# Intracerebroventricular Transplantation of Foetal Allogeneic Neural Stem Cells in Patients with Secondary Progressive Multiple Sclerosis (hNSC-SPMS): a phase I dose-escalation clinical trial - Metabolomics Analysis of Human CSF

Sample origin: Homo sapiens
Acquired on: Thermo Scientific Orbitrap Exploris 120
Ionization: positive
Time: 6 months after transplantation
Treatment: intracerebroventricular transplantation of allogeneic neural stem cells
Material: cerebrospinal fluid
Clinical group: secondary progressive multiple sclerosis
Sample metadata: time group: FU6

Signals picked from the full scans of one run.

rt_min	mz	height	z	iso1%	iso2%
0.71	218.988	2.7e5	-	-	-
0.71	173.078	2.7e5	-	-	-
0.71	146.081	2.1e5	-	-	-
0.71	260.106	2.0e5	-	-	-
0.71	317.942	1.9e5	-	-	-
0.71	106.050	1.9e5	-	-	-
0.71	176.066	1.9e5	-	-	-
0.71	94.065	1.8e5	-	-	-
0.71	165.013	1.6e5	-	-	-
0.71	115.050	1.4e5	-	-	-
0.71	142.086	1.3e5	-	-	-
0.71	172.040	1.0e5	-	-	-
0.71	124.039	9.3e4	-	-	-
0.71	76.039	8.4e4	-	-	-
0.71	165.076	8.4e4	-	-	-
0.71	217.105	6.4e5	-	-	-
0.71	216.923	4.9e5	-	-	-
0.71	102.055	2.6e5	-	-	-
0.71	193.097	1.7e5	-	-	-
0.71	128.071	1.7e5	-	-	-
0.71	168.063	1.3e5	-	-	-
0.71	176.029	1.2e5	-	-	-
0.72	231.084	3.6e5	-	-	-
0.72	210.050	2.6e5	-	-	-
0.72	190.946	1.4e5	-	-	-
0.72	308.879	1.2e5	-	-	-
0.72	310.876	1.1e5	-	-	-
0.72	183.086	1.1e5	-	-	-
0.72	306.958	1.1e5	-	-	-
0.72	306.863	1.0e5	-	-	-
0.72	436.884	1.0e5	-	-	-
0.72	322.964	1.0e5	-	-	-
0.72	554.798	9.8e4	-	-	-
0.72	151.035	9.7e4	-	-	-
0.72	616.948	8.8e4	-	-	-
0.72	148.935	7.1e4	-	-	-
0.72	322.811	6.0e4	-	-	-
0.72	316.986	5.7e4	-	-	-
0.72	380.770	5.5e4	-	-	-
0.72	198.862	5.6e5	-	-	-
0.72	593.158	1.7e5	-	-	-
0.72	376.732	1.1e5	-	-	-
0.72	260.815	9.7e4	-	-	-
0.72	612.757	8.4e4	-	-	-
0.72	364.916	8.1e4	-	-	-
0.72	610.760	7.8e4	-	-	-
0.72	366.913	7.8e4	-	-	-
0.72	296.925	7.1e4	-	-	-
0.72	354.884	5.9e4	-	-	-
0.72	575.105	5.7e4	-	-	-
0.72	156.042	5.6e4	-	-	-
0.72	298.923	5.3e4	-	-	-
0.72	274.792	5.1e4	-	-	-
0.72	221.025	4.6e4	-	-	-
0.73	254.824	6.2e5	-	-	-
0.73	432.694	1.6e5	-	-	-
0.73	285.242	9.3e4	-	-	-
0.73	428.700	8.7e4	-	-	-
0.73	272.795	7.8e4	-	-	-
0.73	239.149	7.0e4	-	-	-
0.73	670.716	6.3e4	-	-	-
0.73	265.998	5.7e4	-	-	-
0.73	668.719	5.2e4	-	-	-
0.73	430.697	1.6e5	-	-	-
0.73	370.741	1.4e5	-	-	-
0.73	552.802	9.8e4	-	-	-
0.73	434.691	8.8e4	-	-	-
0.73	490.652	7.7e4	-	-	-
0.73	259.154	5.6e4	-	-	-
0.73	548.611	5.3e4	-	-	-
0.73	492.650	5.3e4	-	-	-
0.73	212.839	5.2e4	-	-	-
0.73	390.709	4.9e4	-	-	-
0.73	649.124	4.5e4	-	-	-
0.73	220.118	4.1e4	-	-	-
0.73	207.110	4.1e4	-	-	-
0.74	275.110	1.9e5	-	-	-
0.74	441.188	7.6e4	-	-	-
0.74	479.143	5.8e4	-	-	-
0.74	185.128	1.4e5	-	-	-
0.74	170.970	9.2e4	-	-	-
0.74	582.207	5.6e4	-	-	-
0.74	491.162	4.2e4	-	-	-
0.75	149.018	7.1e4	-	-	-
0.75	262.920	1.2e5	-	-	-
0.75	264.917	7.5e4	-	-	-
0.75	320.879	7.0e4	-	-	-
0.75	206.977	6.0e4	-	-	-
0.76	147.003	2.9e5	-	-	-
0.76	204.961	1.6e5	-	-	-
0.76	322.876	8.7e4	-	-	-
0.76	318.773	6.8e4	-	-	-
0.76	488.655	6.6e4	-	-	-
0.76	272.949	5.7e4	-	-	-
0.76	206.958	6.2e4	-	-	-
0.78	477.146	2.8e5	1	32	-
0.78	132.987	1.0e5	-	-	-
0.79	258.980	5.1e5	1	6	-
0.79	316.939	2.2e5	-	-	-
0.79	318.936	8.8e4	-	-	-
0.79	338.921	6.2e4	-	-	-
0.79	252.972	5.0e4	-	-	-
0.79	174.953	1.2e5	-	-	-
0.79	374.897	4.4e4	-	-	-
0.80	324.735	5.1e4	-	-	-
0.80	203.975	5.4e4	-	-	-
0.81	172.956	4.0e5	-	-	-
0.81	174.957	9.5e4	-	-	-
0.81	131.930	8.3e4	-	-	-
0.81	134.039	4.5e4	-	-	-
0.82	82.537	6.6e5	-	-	-
0.82	94.045	2.1e5	-	-	-
0.82	149.940	6.5e4	-	-	-
0.82	175.955	6.5e4	-	-	-
0.82	143.040	5.3e4	-	-	-
0.82	168.982	4.9e4	-	-	-
0.82	83.536	8.4e4	-	-	-
0.82	105.520	5.7e4	-	-	-
0.83	158.998	5.2e4	-	-	-
0.83	108.015	4.2e4	-	-	-
0.83	130.008	4.0e4	-	-	-
0.83	73.532	1.0e5	-	-	-
0.83	127.979	6.2e4	-	-	-
0.84	177.008	4.5e4	-	-	-
0.84	110.522	4.3e4	-	-	-
0.84	83.038	7.4e4	-	-	-
0.84	99.012	3.9e4	-	-	-
0.85	99.014	1.3e5	-	-	-
0.85	182.029	5.2e4	-	-	-
0.85	106.520	4.3e4	-	-	-
0.86	177.039	1.0e5	-	-	-
0.86	186.009	5.5e4	-	-	-
0.86	142.966	9.4e4	-	-	-
0.86	140.996	5.1e4	-	-	-
0.87	190.988	1.9e5	-	-	-
0.87	162.993	5.9e4	-	-	-
0.87	126.972	1.5e5	-	-	-
0.87	149.956	6.1e4	-	-	-
0.87	191.983	4.2e4	-	-	-
0.88	170.982	9.8e4	-	-	-
0.88	373.104	4.6e4	-	-	-
0.88	164.921	4.4e4	-	-	-
0.88	186.956	8.8e4	-	-	-
0.88	303.884	4.3e4	-	-	-
0.89	158.961	2.9e5	-	-	-
0.89	186.993	1.0e5	-	-	-
0.89	185.983	1.0e5	-	-	-
0.89	90.008	6.5e4	-	-	-
0.89	217.003	6.3e4	-	-	-
0.89	144.957	5.9e4	-	-	-
0.89	161.970	5.0e4	-	-	-
0.89	162.967	4.3e4	-	-	-
0.89	159.969	1.8e5	-	-	-
0.89	151.059	3.9e4	-	-	-
0.89	373.098	3.4e5	-	-	-
0.89	140.987	2.2e5	-	-	-
0.89	184.986	2.0e5	-	-	-
0.89	230.982	1.9e5	-	-	-
0.89	135.003	1.2e5	-	-	-
0.89	118.050	9.5e4	-	-	-
0.89	189.087	8.8e4	-	-	-
0.90	233.982	3.9e5	-	-	-
0.90	211.069	1.8e5	-	-	-
0.90	275.009	8.3e4	-	-	-
0.90	245.027	7.5e4	-	-	-
0.90	293.208	4.4e4	-	-	-
0.90	189.008	4.2e4	-	-	-
0.90	283.140	1.2e5	-	-	-
0.90	460.963	7.3e4	-	-	-
0.90	251.993	6.6e4	-	-	-
0.90	205.987	4.7e4	-	-	-
0.91	313.274	7.7e5	-	-	-
0.91	159.028	7.2e5	-	-	-
0.91	409.020	6.0e5	-	-	-
0.91	429.025	5.4e5	1	18	-
0.91	139.003	5.4e5	-	-	-
0.91	204.019	4.7e5	-	-	-
0.91	393.983	4.6e5	-	-	-
0.91	148.043	4.4e5	-	-	-
0.91	229.155	4.0e5	-	-	-
0.91	133.032	4.0e5	-	-	-
0.91	442.976	3.8e5	-	-	-
0.91	359.316	3.2e5	-	-	-
0.91	290.978	3.1e5	-	-	-
0.91	407.031	3.1e5	-	-	-
0.91	166.072	2.8e5	-	-	-
0.91	441.978	2.8e5	-	-	-
0.91	435.978	2.5e5	-	-	-
0.91	241.079	2.4e5	-	-	-
0.91	145.513	2.2e5	-	-	-
0.91	307.024	1.6e5	-	-	-
0.91	415.965	1.5e5	-	-	-
0.91	328.983	1.5e5	-	-	-
0.91	125.071	1.1e5	-	-	-
0.91	285.985	1.1e5	-	-	-
0.91	281.248	1.0e5	-	-	-
0.91	224.128	1.0e5	-	-	-
0.91	137.524	1.0e5	-	-	-
0.91	261.009	1.0e5	-	-	-
0.91	123.055	9.6e4	-	-	-
